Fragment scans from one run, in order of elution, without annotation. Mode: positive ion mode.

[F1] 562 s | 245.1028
  124.0786/12
  176.0821/19
  245.1009/100

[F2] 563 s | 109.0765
  109.0755/100

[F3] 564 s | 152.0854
  110.0592/42
  134.0793/58
  135.0933/45
  152.0820/100

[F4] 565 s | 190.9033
  161.0976/100
  167.9493/98
  190.9067/75

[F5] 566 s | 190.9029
  132.0800/50
  164.1185/43
  190.8997/100

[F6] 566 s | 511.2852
  142.9404/100
  143.9387/12
  144.9345/16
  149.1349/7
  160.9482/21
  240.9264/9
  241.9166/3
  253.2649/7
  284.8466/7
  287.1699/6
  294.9320/4
  309.1278/5
  346.8238/5
  418.8817/3
  420.8191/6
  443.9750/5
  444.7801/5
  466.8323/5
  469.3795/5
  470.3988/5
  496.3410/8
  511.2786/46

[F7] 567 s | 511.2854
  97.0678/12
  113.8576/3
  131.0846/11
  142.9385/100
  144.9366/20
  160.9429/14
  222.9009/11
  226.9485/10
  244.0233/3
  256.2638/13
  277.0032/8
  284.8448/13
  287.1768/8
  344.8170/11
  348.1913/3
  352.8337/7
  383.0169/12
  418.7404/6
  420.8319/8
  444.7941/8
  469.3763/15

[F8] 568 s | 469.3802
  147.0013/13
  262.8631/8
  265.2697/6
  276.8295/7
  287.1801/11
  304.7145/5
  331.1405/2
  340.8438/7
  344.8093/10
  366.9003/4
  422.7753/7
  422.7968/7
  454.7839/10
  467.3726/10
  469.3806/100

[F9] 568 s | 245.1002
  124.0889/21
  148.1114/17
  206.9797/14
  226.2357/3
  245.1004/100

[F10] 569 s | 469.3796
  177.0102/11
  240.9171/14
  262.8648/8
  287.1693/6
  302.8570/8
  449.2608/11
  451.1639/7
  466.7905/9
  469.3767/100

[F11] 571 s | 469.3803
  90.9824/14
  117.0590/2
  157.0885/11
  162.0546/18
  287.1781/26
  289.8546/3
  298.9963/12
  333.0149/13
  342.8415/7
  344.8050/7
  364.8103/9
  379.8170/9
  404.9794/11
  407.9288/10
  467.3631/8
  469.3815/100

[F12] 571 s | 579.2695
  98.9178/6
  101.0879/11
  142.9434/18
  158.9693/9
  164.9203/100
  165.9188/15
  170.9651/9
  179.8980/7
  182.9292/7
  210.9227/10
  300.8958/8
  308.9577/8
  322.8578/5
  330.8806/4
  330.9122/7
  364.8792/5
  402.7860/6
  444.7612/6
  509.9017/5
  513.2026/6
  522.7794/5
  544.6997/4

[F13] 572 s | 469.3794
  115.9663/15
  172.9795/3
  218.9447/7
  287.1831/9
  288.1790/7
  311.0529/8
  332.8357/9
  344.8177/10
  362.8584/6
  400.8118/6
  420.8515/7
  423.7813/7
  451.3313/5
  467.2507/5
  467.2881/11
  469.3753/100

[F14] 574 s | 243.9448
  90.9759/54
  107.9688/70
  175.9556/57
  225.1368/100

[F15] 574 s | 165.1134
  124.0879/100
  147.0900/44

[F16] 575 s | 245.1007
  158.9648/16
  228.1011/11
  245.1009/100

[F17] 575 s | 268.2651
  228.1373/22
  242.1626/36
  252.2051/51
  257.7495/9
  268.2681/100

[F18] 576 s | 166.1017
  124.0889/24
  166.0991/100

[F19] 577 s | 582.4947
  163.1512/33
  164.9265/32
  184.1315/100
  226.9517/77
  240.9215/42
  262.8431/39
  334.2841/38
  335.2741/44
  382.8318/39
  386.8148/32
  390.4535/35
  398.8011/28
  412.8033/29
  412.9926/29
  420.7700/36
  428.9174/29
  446.3625/31
  469.0732/42
  518.8080/49
  564.8761/39
  579.9439/33
  579.9984/39

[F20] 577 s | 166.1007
  83.0613/10
  124.0948/34
  125.0809/34
  166.0980/100

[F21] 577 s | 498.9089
  226.9493/100
  286.8472/15
  294.9390/26
  300.8889/10
  322.8593/17
  323.8571/13
  333.8733/10
  338.9417/7
  344.8473/8
  362.9309/17
  365.3072/11
  367.2627/12
  389.3108/4
  390.8530/8
  391.3404/4
  400.8130/7
  436.8592/33
  438.3503/12
  440.2835/13
  460.7778/3

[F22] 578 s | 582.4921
  123.1023/9
  164.9192/17
  170.0293/5
  206.8970/5
  240.9204/5
  248.9935/5
  260.2394/7
  262.8648/7
  284.8818/5
  308.9155/5
  326.0202/9
  334.2714/34
  348.9077/6
  364.8247/8
  422.8228/5
  450.8128/9
  481.2564/5
  490.8116/6
  512.8716/5
  566.8628/6
  579.6587/16
  582.4835/100

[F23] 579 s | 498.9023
  158.9599/22
  184.9011/33
  216.9215/31
  226.9559/100
  240.9216/17
  322.8673/24
  348.9728/7
  362.9388/27
  376.9429/22
  420.8151/23
  430.9222/37
  432.0758/17
  436.8501/17
  438.8137/22
  450.8268/14
  471.0659/28

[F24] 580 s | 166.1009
  124.0897/100
  125.0686/68
  125.0911/66
  126.1257/61
  148.0894/53
  149.0868/75

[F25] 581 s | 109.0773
  108.0644/10
  108.0809/8
  109.0761/100
  109.3508/4
  109.5607/3

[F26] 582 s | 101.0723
  100.0796/11
  101.0705/100
  101.1093/14

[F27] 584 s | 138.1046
  119.0575/21
  138.1049/100

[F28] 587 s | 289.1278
  80.9504/20
  90.9767/23
  220.9371/16
  224.8933/22
  242.9171/34
  287.1503/25
  289.1257/100

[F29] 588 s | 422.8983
  90.9777/36
  159.1940/11
  216.9265/22
  218.9109/5
  218.9373/20
  222.9073/29
  240.9193/41
  244.8848/9
  308.9047/100
  310.8913/18
  330.8927/17
  353.9064/13
  358.8427/11
  360.9051/16
  376.9153/12
  378.7924/12
  378.8949/7

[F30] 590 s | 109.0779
  108.0794/24
  109.0795/100

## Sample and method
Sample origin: Homo sapiens
Acquired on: maXis
Preparation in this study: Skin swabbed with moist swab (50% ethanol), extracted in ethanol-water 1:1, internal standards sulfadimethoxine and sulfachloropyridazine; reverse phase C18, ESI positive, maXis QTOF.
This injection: clinical group: healthy; material: facial skin swab; method: C18 reverse phase, ESI positive, maXis; extract: ethanol-water 1:1
Study: Shiseido skin samples
